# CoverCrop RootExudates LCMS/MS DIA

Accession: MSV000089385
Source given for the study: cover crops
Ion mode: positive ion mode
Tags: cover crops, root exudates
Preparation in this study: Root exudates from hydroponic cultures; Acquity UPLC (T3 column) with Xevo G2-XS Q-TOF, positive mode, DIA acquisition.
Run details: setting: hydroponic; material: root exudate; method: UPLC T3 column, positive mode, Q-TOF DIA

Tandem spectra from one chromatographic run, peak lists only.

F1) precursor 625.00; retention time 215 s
Mid-size peaks (10–30 %) at m/z 160.0766, 407.1891, 170.1550, 241.0962, 405.1741, 395.2301, 507.3349.
Big peaks (> 30 %) at m/z 393.2100, 394.2274, 506.3320.

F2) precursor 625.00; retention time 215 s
Small peaks (≤ 10 %) at m/z 471.3541, 405.1739, 114.0990.
Mid-size peaks (10–30 %) at m/z 407.1888, 170.1549, 507.3345, 395.2308.
Big peaks (> 30 %) at m/z 393.2097, 394.2274, 506.3315.

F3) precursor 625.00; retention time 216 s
Small peaks (≤ 10 %) at m/z 405.1736, 471.3543, 170.1547, 114.0966.
Mid-size peaks (10–30 %) at m/z 395.2320, 507.3349, 407.1890.
Big peaks (> 30 %) at m/z 393.2100, 394.2278, 506.3320.

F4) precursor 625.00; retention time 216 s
Small peaks (≤ 10 %) at m/z 407.1890, 395.2303, 471.3543, 184.0742, 215.1272.
Mid-size peaks (10–30 %) at m/z 405.1735, 507.3348.
Big peaks (> 30 %) at m/z 393.2098, 394.2269, 506.3319.

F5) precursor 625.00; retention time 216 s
Small peaks (≤ 10 %) at m/z 407.1890, 395.2286, 507.3345, 471.3548, 184.0736, 279.0939.
Mid-size peaks (10–30 %) at m/z 405.1738.
Big peaks (> 30 %) at m/z 393.2100, 394.2254, 506.3321.

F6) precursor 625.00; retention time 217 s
Small peaks (≤ 10 %) at m/z 407.1881, 507.3337, 395.2263, 471.3539, 184.0736, 84.9601.
Mid-size peaks (10–30 %) at m/z 506.3318, 405.1735.
Big peaks (> 30 %) at m/z 393.2097, 394.2229.

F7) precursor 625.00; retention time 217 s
Small peaks (≤ 10 %) at m/z 405.1734, 407.1883, 507.3343, 395.2229, 471.3541, 184.0735, 84.9603.
Mid-size peaks (10–30 %) at m/z 506.3318, 394.2218.
Big peaks (> 30 %) at m/z 393.2100.

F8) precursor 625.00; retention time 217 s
Small peaks (≤ 10 %) at m/z 507.3352, 407.1893, 405.1741, 184.0740, 395.2258, 471.3546, 362.2420.
Mid-size peaks (10–30 %) at m/z 394.2215.
Big peaks (> 30 %) at m/z 393.2100, 506.3322.

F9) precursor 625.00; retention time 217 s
Small peaks (≤ 10 %) at m/z 507.3351, 407.1895, 184.0741, 395.2269, 471.3556, 362.2421, 133.0867.
Big peaks (> 30 %) at m/z 393.2101, 394.2237, 506.3319.

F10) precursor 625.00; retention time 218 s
Small peaks (≤ 10 %) at m/z 407.1895, 395.2283, 507.3342, 104.1073, 362.2418, 428.2053.
Mid-size peaks (10–30 %) at m/z 506.3317, 184.0740.
Big peaks (> 30 %) at m/z 393.2099, 394.2249.

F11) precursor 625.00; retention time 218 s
Small peaks (≤ 10 %) at m/z 407.1898, 395.2275, 104.1075, 428.2053, 409.1833, 393.4114.
Mid-size peaks (10–30 %) at m/z 506.3322, 184.0740.
Big peaks (> 30 %) at m/z 393.2104, 394.2237.

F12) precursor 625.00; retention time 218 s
Small peaks (≤ 10 %) at m/z 394.2106, 184.0737, 506.3320, 104.1075, 409.1839, 133.0863, 428.2058.
Mid-size peaks (10–30 %) at m/z 394.2291, 407.1895.
Big peaks (> 30 %) at m/z 393.2110.

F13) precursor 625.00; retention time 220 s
Small peaks (≤ 10 %) at m/z 609.2382, 471.3554, 130.0656, 84.9603, 279.0939.
Mid-size peaks (10–30 %) at m/z 362.2422, 506.3322, 394.2154, 289.1630.
Big peaks (> 30 %) at m/z 393.2104.

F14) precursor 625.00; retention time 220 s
Mid-size peaks (10–30 %) at m/z 331.1364, 84.9601, 394.2167, 583.4545, 583.2949.
Big peaks (> 30 %) at m/z 393.2098, 506.3316, 362.2420, 289.1634, 130.0656.

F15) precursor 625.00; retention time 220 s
Mid-size peaks (10–30 %) at m/z 279.0947, 84.9600, 303.1414, 583.4560.
Big peaks (> 30 %) at m/z 506.3322, 130.0657, 393.2084, 362.2420, 289.1628, 331.1366.

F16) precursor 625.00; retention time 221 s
Mid-size peaks (10–30 %) at m/z 439.1589, 583.2953, 443.1938, 507.3350, 84.9603, 279.0936.
Big peaks (> 30 %) at m/z 506.3319, 130.0656, 289.1629, 331.1378.

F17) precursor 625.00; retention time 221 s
Mid-size peaks (10–30 %) at m/z 130.0653, 583.2984, 331.1369, 493.3002, 439.1590, 405.1744, 507.3347, 84.9602.
Big peaks (> 30 %) at m/z 506.3320, 289.1631.

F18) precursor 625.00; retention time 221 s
Mid-size peaks (10–30 %) at m/z 507.3353, 582.3042, 493.3013, 221.0820, 583.2994, 149.0243, 405.1736, 477.2317.
Big peaks (> 30 %) at m/z 506.3319, 289.1633.

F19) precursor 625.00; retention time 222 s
Small peaks (≤ 10 %) at m/z 351.2026.
Mid-size peaks (10–30 %) at m/z 507.3353, 221.0813, 582.3040, 493.2997, 583.2984, 149.0238, 477.2313.
Big peaks (> 30 %) at m/z 506.3318, 289.1629.

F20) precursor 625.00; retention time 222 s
Small peaks (≤ 10 %) at m/z 493.2997.
Mid-size peaks (10–30 %) at m/z 289.1630, 221.0817, 507.3349, 477.2311, 582.3033, 583.2990, 149.0240, 351.2033.
Big peaks (> 30 %) at m/z 506.3320.

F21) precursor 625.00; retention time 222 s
Small peaks (≤ 10 %) at m/z 582.3032.
Mid-size peaks (10–30 %) at m/z 221.0819, 507.3345, 289.1627, 477.2306, 583.2975, 351.2034, 439.1578, 149.0243.
Big peaks (> 30 %) at m/z 506.3318.

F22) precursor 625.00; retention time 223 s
Mid-size peaks (10–30 %) at m/z 221.0817, 507.3345, 439.1584, 443.1932, 289.1628, 583.2972, 303.1424, 84.9601.
Big peaks (> 30 %) at m/z 506.3321, 477.2313.

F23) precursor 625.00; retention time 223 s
Mid-size peaks (10–30 %) at m/z 507.3351, 221.0821, 201.0483, 279.0938, 505.3008.
Big peaks (> 30 %) at m/z 506.3315, 439.1583, 477.2318, 443.1939, 289.1632.

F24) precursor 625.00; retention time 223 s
Mid-size peaks (10–30 %) at m/z 201.0488, 583.2941, 84.9604.
Big peaks (> 30 %) at m/z 439.1590, 506.3306, 477.2312, 443.1932, 289.1627, 493.3000, 279.0934.

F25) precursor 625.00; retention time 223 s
Mid-size peaks (10–30 %) at m/z 331.1367, 84.9600, 583.2946, 279.0947.
Big peaks (> 30 %) at m/z 506.3310, 477.2322, 439.1584, 289.1631, 493.3000, 443.1938.

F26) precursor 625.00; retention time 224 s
Mid-size peaks (10–30 %) at m/z 289.1635, 507.3350, 493.3011, 347.1694, 331.1370, 201.0488, 583.2947.
Big peaks (> 30 %) at m/z 506.3323, 477.2315, 439.1592.

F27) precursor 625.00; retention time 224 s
Mid-size peaks (10–30 %) at m/z 507.3351, 289.1627, 331.1373, 84.9603, 347.1697, 279.0944, 493.3008, 439.1595.
Big peaks (> 30 %) at m/z 506.3321, 477.2316.

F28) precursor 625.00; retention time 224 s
Mid-size peaks (10–30 %) at m/z 507.3354, 347.1689, 505.1909, 331.1366, 279.0945, 84.9602, 363.1996, 201.0490.
Big peaks (> 30 %) at m/z 506.3319, 477.2319.

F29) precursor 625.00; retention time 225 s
Mid-size peaks (10–30 %) at m/z 132.0451, 347.1699, 507.3349, 505.1913, 363.1995, 84.9601, 413.1847, 478.2361.
Big peaks (> 30 %) at m/z 506.3323, 477.2321.

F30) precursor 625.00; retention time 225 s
Mid-size peaks (10–30 %) at m/z 347.1686, 552.2927, 413.1821, 201.0486, 363.1992, 478.2354, 279.0943.
Big peaks (> 30 %) at m/z 477.2312, 506.3309, 132.0448.
